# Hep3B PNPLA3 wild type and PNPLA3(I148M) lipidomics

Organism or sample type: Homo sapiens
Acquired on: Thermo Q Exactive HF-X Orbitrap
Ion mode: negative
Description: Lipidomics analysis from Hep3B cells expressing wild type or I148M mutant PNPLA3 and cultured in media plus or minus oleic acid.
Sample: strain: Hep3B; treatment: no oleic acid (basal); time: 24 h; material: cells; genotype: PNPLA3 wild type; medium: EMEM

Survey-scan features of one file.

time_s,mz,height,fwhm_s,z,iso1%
775,1595.1067,1.8e5,4,-,-
775,799.6127,1.5e5,3,-,-
776,1044.8585,2.5e5,12,-,-
776,303.2329,2.2e5,8,-,-
776,1602.1509,1.7e5,6,-,-
777,891.5879,3.4e5,10,-,-
777,1500.1011,2.1e5,9,1,91
778,768.4637,2.8e5,6,-,-
779,818.5608,3.3e5,6,-,-
779,765.2035,2.1e5,6,-,-
779,302.8294,1.8e5,16,-,-
779,339.1999,1.7e5,18,-,-
780,214.3846,3.5e5,9,-,-
780,914.5849,3.2e5,4,-,-
780,747.6172,3.1e5,12,-,-
780,829.5364,2.8e5,4,-,-
780,760.3532,2.1e5,8,-,-
781,913.5828,3.3e5,6,-,-
781,916.5999,2.2e5,9,-,-
781,1075.8866,2.1e5,8,-,-
781,768.9402,1.5e5,5,-,-
781,664.5148,2.4e5,8,-,-
781,473.2825,2.4e5,8,-,-
781,1045.8599,1.1e5,7,-,-
782,903.5165,2.1e5,10,-,-
782,727.6479,1.1e5,12,-,-
782,788.5012,9.2e4,6,-,-
783,481.3323,2.0e5,26,-,-
783,784.5118,1.6e5,5,-,-
783,878.5914,1.2e5,6,-,-
784,1327.8095,1.5e5,7,1,89
784,425.4001,1.3e5,40,-,-
784,866.5828,1.3e5,12,-,-
784,214.3785,1.1e5,4,-,-
784,1590.1670,1.0e5,16,1,113
784,797.9679,6.8e4,6,-,-
785,827.6289,6.3e4,12,-,-
786,804.6644,1.5e5,12,-,-
786,829.5835,1.5e5,28,-,-
786,344.9791,1.1e5,64,-,-
786,918.5560,6.9e4,11,-,-
786,935.5401,5.9e4,6,-,-
786,822.5659,5.7e4,17,-,-
786,1002.5209,5.6e4,20,-,-
786,831.0324,4.9e4,3,-,-
786,215.1286,4.8e4,8,-,-
787,940.5507,1.9e5,27,-,-
787,859.6186,8.1e4,15,-,-
787,812.5853,5.7e4,4,-,-
787,211.0973,4.8e4,4,-,-
787,201.1489,4.6e4,16,-,-
788,704.5236,2.1e5,11,1,46
788,1592.1733,5.2e4,15,-,-
789,934.5349,1.3e5,15,-,-
789,821.5670,9.4e4,21,-,-
789,904.5256,6.4e4,6,-,-
789,850.5599,6.0e4,28,-,-
789,312.1720,6.0e4,6,-,-
789,650.5171,5.3e4,17,-,-
789,1571.1056,4.6e4,6,-,-
790,830.6855,1.2e5,19,-,-
790,941.5555,8.3e4,27,-,-
790,820.5638,7.7e4,7,-,-
790,221.1544,7.0e4,31,-,-
790,761.5170,6.0e4,26,-,-
791,873.5000,1.5e5,9,-,-
791,843.5445,1.4e5,7,-,-
791,826.5022,1.1e5,9,-,-
791,742.1504,9.7e4,3,-,-
791,232.9314,5.6e4,10,-,-
791,207.6482,4.9e4,16,-,-
792,1486.0835,2.3e5,6,1,97
792,1502.1159,2.2e5,9,1,93
792,1379.8419,2.0e5,7,1,75
792,830.5001,1.3e5,18,1,53
792,1510.0844,1.2e5,7,1,76
792,831.0325,7.3e4,12,-,-
792,1508.0672,7.0e4,5,-,-
792,1596.1182,6.9e4,8,1,103
792,455.4109,6.4e4,17,-,-
792,765.5269,5.9e4,5,-,-
792,894.4893,4.1e4,4,-,-
793,1529.1344,2.4e5,9,1,56
793,856.5289,1.6e5,16,1,49
793,736.6806,9.4e4,8,-,-
793,834.6027,8.9e4,25,-,-
793,772.5772,8.5e4,11,-,-
793,748.4708,8.1e4,9,-,-
793,743.9125,7.8e4,5,-,-
793,1008.4723,7.3e4,10,-,-
793,941.4885,6.5e4,10,-,-
793,1570.1036,5.8e4,8,-,-
793,426.4037,4.7e4,15,-,-
793,924.5099,4.4e4,13,-,-
794,872.4978,3.0e5,8,-,-
794,1192.7565,2.0e5,7,1,79
794,1617.1848,8.9e4,12,-,-
794,827.5142,7.8e4,7,-,-
794,219.8783,5.3e4,18,-,-
794,551.5410,4.0e4,42,-,-
795,799.6105,1.3e5,22,-,-
795,946.5012,9.8e4,11,1,60
795,914.5522,7.0e4,19,-,-
795,297.1622,6.2e4,17,-,-
795,853.5794,4.8e4,38,-,-
795,853.6444,2.4e5,18,1,53
795,960.5502,1.2e5,23,-,-
795,214.3829,1.1e5,9,-,-
795,1221.7846,1.1e5,6,1,78
795,940.4868,9.9e4,10,-,-
795,847.5846,7.5e4,20,-,-
795,269.2123,4.4e4,10,-,-
797,801.5726,2.7e5,15,-,-
797,815.6046,2.3e5,18,-,-
797,915.5991,2.3e5,8,1,74
797,966.5660,2.0e5,26,1,47
797,763.6047,1.2e5,18,-,-
797,666.5102,8.5e4,82,-,-
797,901.5851,8.0e4,16,-,-
797,690.5298,7.9e4,5,-,-
797,862.5981,7.8e4,14,1,60
797,715.6134,6.1e4,22,-,-
797,800.5580,6.1e4,11,-,-
797,738.5096,4.7e4,40,-,-
797,326.1877,4.4e4,48,-,-
797,797.9664,4.2e4,11,-,-
798,957.5696,2.9e5,7,1,64
798,777.6376,8.8e4,11,-,-
798,837.6127,5.6e4,14,-,-
798,823.6596,5.5e4,18,-,-
798,888.5407,5.0e4,11,-,-
798,812.5859,4.6e4,18,-,-
798,811.2715,4.5e4,9,-,-
799,1025.5558,7.1e4,7,-,-
799,869.6098,5.8e4,27,-,-
799,816.6349,4.9e4,12,-,-
799,295.2279,4.7e4,11,-,-
799,215.1286,4.2e4,61,-,-
800,1345.7968,9.7e4,6,1,67
800,622.5416,7.6e4,6,-,-
800,825.6348,6.2e4,16,-,-
801,811.5794,8.5e4,21,-,-
801,778.6423,5.8e4,8,-,-
801,757.6464,4.7e4,7,-,-
801,841.6265,4.6e4,7,-,-
801,874.6745,4.0e4,14,-,-
802,842.5922,1.5e5,21,1,69
802,842.5322,1.1e5,7,-,-
802,764.6086,4.2e4,18,-,-
802,822.5277,9.2e4,8,1,43
802,645.4498,4.7e4,18,-,-
803,1150.7478,2.0e5,7,1,77
803,877.5823,1.4e5,11,-,-
803,873.6698,7.4e4,13,-,-
803,1034.5538,6.4e4,27,-,-
803,1096.5228,4.3e4,19,-,-
804,212.9788,2.8e5,282,-,-
804,1353.8252,2.6e5,6,1,69
804,697.4691,6.2e4,7,-,-
804,1102.5405,4.1e4,15,-,-
805,1421.8130,4.4e4,5,1,80
806,629.4815,7.4e4,6,1,54
806,815.6333,5.4e4,6,-,-
806,1028.5368,5.0e4,25,-,-
807,1454.8734,1.3e5,6,1,60
807,848.5443,5.7e4,16,1,64
807,1166.7423,4.2e4,6,1,59
807,1076.5270,3.9e4,6,-,-
808,1030.7052,1.4e5,6,1,64
808,904.6213,8.3e4,10,1,71
809,906.6224,1.4e5,19,-,-
809,786.6116,1.0e5,9,1,57
809,1008.5392,6.2e4,26,1,59
809,1078.7254,5.2e4,8,-,-
810,704.5239,1.5e5,8,1,49
810,1192.7130,6.1e4,6,-,-
811,440.4191,7.1e4,44,-,-
811,1247.7989,5.8e4,6,1,76
811,723.4871,5.2e4,8,-,-
811,1022.5514,4.1e4,6,-,-
812,1251.7942,3.7e5,6,1,66
812,1066.6729,1.3e5,8,1,68
812,655.4965,1.0e5,8,1,33
812,611.4899,8.2e4,5,1,51
812,907.6262,7.0e4,22,-,-
812,250.9645,5.6e4,55,-,-
812,311.2228,4.2e4,22,-,-
812,510.4973,3.9e4,48,-,-
813,637.5044,8.7e4,5,1,45
813,863.5616,5.1e4,13,-,-
814,824.5428,1.3e5,16,1,58
814,610.5415,8.3e4,7,1,44
814,214.3817,6.6e4,18,-,-
814,678.5305,4.3e4,6,1,43
815,860.5442,1.5e5,8,1,60
815,763.5688,1.1e5,18,-,-
815,568.5315,1.1e5,7,1,56
815,941.6129,8.9e4,7,1,55
815,874.6097,8.9e4,7,1,73
815,681.5119,8.4e4,6,1,38
815,749.5003,4.7e4,13,-,-
815,598.5413,4.6e4,6,-,-
815,892.5317,3.9e4,12,-,-
815,928.5318,3.9e4,7,-,-
816,1464.8941,2.4e5,7,1,76
816,841.6463,2.3e5,23,1,64
816,898.5149,1.7e5,6,1,43
816,912.5959,1.4e5,22,1,58
816,966.5008,9.1e4,7,-,-
816,882.5451,7.1e4,8,-,-
816,1034.4878,4.6e4,7,-,-
817,904.5308,2.1e5,9,1,55
817,972.5182,9.5e4,7,1,53
817,1542.1472,5.3e4,6,1,85
817,852.5168,5.0e4,8,-,-
817,853.5258,4.5e4,5,-,-
817,1040.5041,4.1e4,9,-,-
818,798.5275,2.9e5,10,1,41
818,762.5659,1.9e5,22,-,-
818,801.5660,5.7e4,7,-,-
818,1244.7492,4.6e4,6,-,-
818,762.3863,4.5e4,6,-,-
818,1539.1207,4.3e4,5,-,-
818,835.5791,3.9e4,28,-,-
819,950.6096,7.0e4,18,-,-
819,967.5045,4.1e4,10,-,-
820,788.5828,2.5e5,21,-,-
820,796.5811,1.5e5,17,-,-
820,866.5165,8.2e4,10,1,46
820,993.5851,5.5e4,15,-,-
820,1022.5540,4.8e4,12,-,-
820,844.5340,4.5e4,25,-,-
820,726.5454,3.1e5,11,1,50
820,924.5951,2.5e5,19,1,54
820,860.4973,4.4e4,11,-,-
821,808.5760,9.3e4,5,-,-
822,954.5678,9.2e4,25,1,78
822,992.5828,6.8e4,24,-,-
822,948.5500,5.3e4,23,1,52
822,315.2541,3.9e4,20,-,-
823,903.5985,2.6e5,6,1,55
823,1367.8406,1.0e5,7,1,87
824,821.6001,2.3e5,18,1,27
824,789.5831,7.4e4,15,-,-
825,816.6351,6.6e4,5,-,-
825,1329.8040,5.8e4,7,1,75
826,1133.7032,1.2e5,9,1,56
826,1180.7578,6.5e4,6,1,80
826,843.6475,6.0e4,10,-,-
826,886.5218,5.5e4,7,-,-
826,1075.8846,5.3e4,10,1,74
827,838.5977,1.2e5,21,-,-
827,818.5358,7.9e4,7,1,53
827,818.5243,7.7e4,7,1,57
827,1315.2959,4.8e4,10,-,-
828,888.6251,3.4e5,8,1,54
828,815.6336,7.9e4,18,-,-
829,1014.7105,1.9e5,7,1,54
829,1480.8894,1.5e5,6,1,86
829,848.5427,1.5e5,8,1,46
829,594.5469,8.2e4,7,-,-
829,1316.2960,7.9e4,8,1,94
829,662.5346,6.3e4,5,-,-
829,916.5315,5.0e4,7,-,-
829,784.5839,4.1e4,9,-,-
830,840.5756,3.4e5,12,1,49
830,962.6786,1.4e5,6,1,57
830,1247.3096,9.0e4,8,1,116
830,839.6039,6.4e4,21,-,-
830,223.0281,5.5e4,8,-,-
830,1104.7441,4.3e4,6,1,59
830,564.5358,3.4e5,6,1,37
830,1218.7340,6.9e4,8,1,80
830,724.5204,6.4e4,8,1,51
830,891.6811,4.9e4,15,1,56
831,627.5321,3.4e5,7,1,34
831,600.5131,3.0e5,7,1,42
831,866.5900,1.6e5,13,1,58
831,888.6789,5.3e4,7,1,42
831,749.5018,4.0e4,6,-,-
832,378.9184,6.5e4,56,-,-
832,636.5580,5.2e4,9,1,55
832,547.2970,4.5e4,35,-,-
832,817.6266,4.0e4,8,-,-
833,868.6066,1.3e5,18,-,-
833,310.9311,1.1e5,39,-,-
834,1277.8097,3.1e5,7,1,82
834,329.0326,1.8e5,56,-,-
834,702.5442,8.2e4,16,-,-
834,452.9228,4.0e4,26,-,-
835,264.9344,7.4e4,56,-,-
835,359.0709,4.6e4,39,-,-
835,775.5162,4.3e4,7,-,-
836,1050.6773,1.3e5,8,1,70
837,228.9055,1.1e5,21,-,-
838,1303.7871,1.6e5,7,1,67
838,299.9190,1.6e5,37,1,15
838,692.5454,6.7e4,6,1,56
838,1371.7738,5.3e4,5,1,63
838,1341.8262,4.8e4,10,1,82
839,271.0160,2.4e5,23,-,-
839,1095.8532,1.6e5,30,1,83
839,212.9104,9.0e4,25,-,-
839,624.5580,4.9e4,6,1,56
840,316.9478,7.9e4,59,-,-
840,219.8783,6.5e4,19,-,-
840,549.2978,4.9e4,34,-,-
840,204.9400,4.3e4,37,-,-
840,224.8800,4.0e4,12,-,-
841,384.9354,1.7e5,21,-,-
841,868.6532,1.5e5,6,1,50
841,929.6134,9.0e4,7,1,41
841,216.8793,6.3e4,22,-,-
841,220.8772,5.4e4,36,-,-
841,212.9645,4.3e4,37,-,-
841,314.1123,4.1e4,42,-,-
841,862.6089,2.3e5,7,1,52
841,764.5809,2.3e5,24,1,53
841,988.6945,1.8e5,6,1,63
841,300.0965,1.4e5,32,-,-
841,904.6190,6.5e4,7,1,61
841,430.0692,3.9e4,37,-,-
843,1159.7192,1.5e5,10,1,62
843,685.5897,1.4e5,16,1,55
843,862.6636,4.1e4,8,1,62
843,753.5770,1.6e5,9,1,51
843,730.5653,1.6e5,7,1,50
843,232.9863,1.1e5,30,-,-
843,998.5335,6.5e4,6,1,65
843,1291.8255,6.2e4,6,1,66
843,918.6161,6.2e4,11,-,-
843,629.4434,4.5e4,31,-,-
844,662.5737,1.8e5,7,1,45
844,930.5467,1.0e5,8,1,61
844,752.5617,8.0e4,8,-,-
844,719.5863,7.8e4,19,1,51
844,924.5295,6.1e4,8,-,-
844,1126.7471,5.6e4,7,1,72
844,294.9526,5.2e4,25,-,-
845,812.5852,4.5e4,24,-,-
846,870.6225,1.2e5,31,-,-
846,859.5828,9.7e4,15,1,74
846,511.4733,6.5e4,18,-,-
846,762.3855,3.9e4,5,-,-
847,904.5305,3.0e5,7,1,39
847,898.5142,1.4e5,6,1,56
847,882.5449,6.5e4,9,1,62
847,737.5808,6.0e4,18,-,-
847,1034.4881,5.7e4,7,1,66
847,852.5185,5.5e4,7,-,-
847,853.5287,5.1e4,6,-,-
847,234.9293,4.8e4,29,-,-
847,657.4749,4.8e4,41,-,-
847,1538.1138,4.7e4,4,-,-
847,769.4767,4.4e4,5,-,-
848,1397.8517,2.7e5,6,1,89
848,972.5183,1.4e5,7,1,61
848,673.4818,1.3e5,205,-,-
848,1040.5052,7.6e4,6,1,50
848,407.1687,6.7e4,32,-,-
848,243.1601,4.2e4,55,-,-
849,1164.7626,2.8e5,7,1,67
849,1024.6612,2.4e5,7,1,57
849,865.5802,1.5e5,8,-,-
849,816.6126,1.2e5,14,1,46
849,1351.8446,1.0e5,5,1,76
849,304.9140,7.9e4,68,-,-
849,966.5002,7.2e4,8,1,60
849,792.6079,5.4e4,18,-,-
849,829.5908,4.7e4,5,-,-
850,653.5479,1.1e5,7,1,47
850,1464.8939,1.0e5,7,1,64
850,750.5311,8.3e4,12,-,-
850,965.6224,5.8e4,4,-,-
850,730.5388,4.5e4,5,-,-
851,590.5514,9.9e4,6,1,57
851,770.6311,5.4e4,5,-,-
851,932.6390,5.2e4,12,1,69
852,1196.7881,1.2e5,6,1,68
852,626.5286,1.1e5,6,1,42
853,826.6410,2.4e5,8,1,56
853,846.6031,1.2e5,15,1,71
853,894.6279,6.0e4,8,1,59
853,991.6581,5.7e4,5,-,-
853,842.6359,5.4e4,5,-,-
853,959.5946,4.7e4,12,-,-
853,897.6319,2.4e5,12,1,52
853,840.6134,2.0e5,16,1,45
853,769.6230,1.3e5,15,-,-
853,1007.5912,5.3e4,6,-,-
854,939.6053,1.2e5,10,-,-
854,1468.8906,8.4e4,8,-,-
854,1367.8416,7.2e4,5,1,67
855,888.5738,2.2e5,7,1,66
855,933.5865,5.9e4,7,-,-
856,965.6435,2.1e5,6,1,53
857,754.6203,1.1e5,7,1,61
857,916.6093,8.0e4,7,-,-
857,1469.8930,6.9e4,6,-,-
857,943.6271,5.7e4,7,-,-
